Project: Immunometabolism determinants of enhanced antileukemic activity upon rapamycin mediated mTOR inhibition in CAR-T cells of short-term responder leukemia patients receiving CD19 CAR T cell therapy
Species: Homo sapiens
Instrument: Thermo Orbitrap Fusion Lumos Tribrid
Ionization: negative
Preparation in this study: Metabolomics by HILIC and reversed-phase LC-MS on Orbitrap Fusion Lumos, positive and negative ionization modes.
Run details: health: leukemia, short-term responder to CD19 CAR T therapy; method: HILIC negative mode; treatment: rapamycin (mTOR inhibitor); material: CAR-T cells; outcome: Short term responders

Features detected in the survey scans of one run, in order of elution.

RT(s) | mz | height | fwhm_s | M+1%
67 | 293.2486 | 1.7e5 | 2 | -
67 | 275.1500 | 1.7e5 | 4 | -
67 | 241.1082 | 1.7e5 | 12 | -
67 | 112.9993 | 1.7e5 | 9 | -
67 | 625.4239 | 1.5e5 | 2 | -
67 | 669.6042 | 1.5e5 | 3 | -
67 | 97.0659 | 1.3e5 | 53 | -
67 | 196.1060 | 1.3e5 | 3 | -
67 | 131.0714 | 1.1e5 | 34 | -
67 | 201.0768 | 9.0e4 | 9 | -
67 | 104.5834 | 8.2e4 | 2 | -
67 | 170.0822 | 6.1e4 | 4 | -
68 | 291.1998 | 5.9e5 | 4 | 16
68 | 271.1187 | 3.1e5 | 6 | -
68 | 289.1657 | 1.8e5 | 4 | -
68 | 180.0337 | 1.3e5 | 7 | -
68 | 201.1132 | 1.3e5 | 13 | -
68 | 113.0608 | 1.2e5 | 71 | -
68 | 141.8948 | 1.1e5 | 62 | -
68 | 248.0801 | 1.1e5 | 7 | -
68 | 226.1085 | 7.9e4 | 20 | -
68 | 241.2173 | 6.0e5 | 4 | -
68 | 267.2329 | 5.9e5 | 3 | -
68 | 103.0037 | 4.5e5 | 57 | -
68 | 187.0976 | 4.5e5 | 4 | -
68 | 385.0460 | 4.3e5 | 4 | -
68 | 697.4688 | 4.2e5 | 4 | 40
68 | 585.5103 | 3.9e5 | 2 | 35
68 | 241.9963 | 3.7e5 | 8 | -
68 | 321.1741 | 2.7e5 | 3 | -
68 | 277.2172 | 2.3e5 | 2 | -
68 | 363.2523 | 2.0e5 | 4 | -
68 | 228.9808 | 2.0e5 | 78 | -
68 | 215.0924 | 1.6e5 | 13 | -
68 | 173.0819 | 1.5e5 | 11 | -
68 | 375.2753 | 1.3e5 | 5 | -
68 | 173.0455 | 1.2e5 | 8 | -
68 | 185.0454 | 1.1e5 | 11 | -
68 | 104.0100 | 1.1e5 | 14 | -
68 | 71.9997 | 8.6e4 | 13 | -
68 | 172.0979 | 7.0e4 | 7 | -
69 | 498.2293 | 3.6e5 | 4 | 40
69 | 669.4377 | 3.6e5 | 4 | 51
69 | 414.2866 | 3.5e5 | 4 | -
69 | 157.1235 | 3.2e5 | 6 | -
69 | 341.2698 | 3.1e5 | 4 | -
69 | 361.2597 | 3.1e5 | 4 | -
69 | 269.1394 | 2.9e5 | 4 | -
69 | 257.1394 | 2.9e5 | 6 | -
69 | 112.9876 | 2.4e5 | 11 | -
69 | 527.3953 | 2.3e5 | 2 | -
69 | 145.0507 | 2.1e5 | 9 | -
69 | 242.9946 | 2.1e5 | 6 | -
69 | 251.2018 | 2.0e5 | 3 | -
69 | 157.0507 | 2.0e5 | 9 | -
69 | 371.2801 | 1.9e5 | 4 | -
69 | 213.1859 | 1.7e5 | 8 | -
69 | 167.1078 | 1.6e5 | 5 | -
69 | 369.3009 | 1.5e5 | 4 | -
69 | 152.0354 | 1.5e5 | 4 | -
69 | 561.4863 | 1.1e5 | 3 | -
69 | 311.2596 | 1.0e5 | 3 | -
69 | 245.1031 | 9.9e4 | 26 | -
69 | 652.3179 | 4.0e5 | 3 | -
69 | 407.2571 | 3.7e5 | 2 | -
69 | 299.2016 | 3.4e5 | 2 | -
69 | 205.1597 | 3.0e5 | 3 | -
69 | 283.2284 | 2.5e5 | 4 | -
69 | 199.1704 | 2.4e5 | 5 | -
69 | 295.2278 | 2.2e5 | 4 | -
69 | 226.0616 | 2.0e5 | 2 | -
69 | 227.0589 | 1.9e5 | 2 | -
69 | 83.0139 | 1.9e5 | 3 | -
69 | 235.0646 | 1.8e5 | 8 | -
69 | 171.1391 | 1.8e5 | 5 | -
69 | 132.9918 | 1.6e5 | 11 | -
69 | 155.0714 | 1.6e5 | 10 | -
69 | 341.1792 | 1.2e5 | 6 | -
69 | 150.0092 | 1.2e5 | 2 | -
69 | 173.9575 | 1.2e5 | 11 | -
69 | 185.1547 | 1.1e5 | 4 | -
69 | 623.4171 | 8.4e4 | 6 | -
70 | 197.1547 | 4.7e5 | 4 | -
70 | 456.2028 | 3.1e5 | 4 | 37
70 | 255.1968 | 3.0e5 | 4 | -
70 | 403.2702 | 2.9e5 | 4 | -
70 | 251.0597 | 2.8e5 | 3 | -
70 | 154.9475 | 2.5e5 | 4 | -
70 | 232.9247 | 2.2e5 | 2 | -
70 | 254.9611 | 2.1e5 | 2 | -
70 | 457.2264 | 2.0e5 | 5 | -
70 | 249.1165 | 1.9e5 | 4 | -
70 | 174.9340 | 1.8e5 | 9 | -
70 | 242.0129 | 1.6e5 | 4 | -
70 | 226.1449 | 1.6e5 | 2 | -
70 | 167.0714 | 1.4e5 | 12 | -
70 | 475.3793 | 1.3e5 | 2 | -
70 | 213.1133 | 8.5e4 | 7 | -
70 | 221.0491 | 7.9e4 | 6 | -
71 | 118.9269 | 5.7e5 | 10 | -
